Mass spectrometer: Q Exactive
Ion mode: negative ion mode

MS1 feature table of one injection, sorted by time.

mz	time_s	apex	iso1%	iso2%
248.974	577	2.8e5	-	-
359.067	577	2.0e5	-	-
348.047	577	1.6e5	-	-
573.148	578	5.4e4	-	-
533.116	578	5.1e4	-	-
165.020	578	4.5e5	-	-
408.060	578	3.3e5	-	-
344.048	578	1.2e5	-	-
438.071	580	4.4e4	-	-
88.004	580	5.8e5	-	-
369.057	580	5.6e5	-	-
211.002	580	3.4e5	-	-
337.042	580	3.3e5	-	-
127.999	580	3.2e5	-	-
710.159	580	3.2e5	-	-
409.044	580	2.1e5	-	-
377.999	580	1.9e5	-	-
353.037	580	1.8e5	-	-
233.031	580	1.5e5	-	-
324.066	580	1.3e5	-	-
454.103	580	1.1e5	-	-
110.025	581	5.7e5	-	-
190.036	581	5.5e5	-	-
344.061	581	3.7e5	-	-
80.965	581	2.5e5	-	-
322.079	581	2.1e5	-	-
228.065	581	1.4e5	-	-
367.034	582	4.9e4	-	-
121.030	583	4.7e5	-	-
900.261	583	2.4e5	-	-
507.080	583	1.4e5	-	-
556.107	583	1.3e5	-	-
355.053	583	1.2e5	-	-
232.083	583	1.2e5	-	-
256.237	583	1.1e5	-	-
306.056	583	9.8e4	-	-
365.055	583	7.6e4	-	-
332.063	583	6.7e4	-	-
323.063	584	4.3e5	-	-
152.012	584	3.3e5	-	-
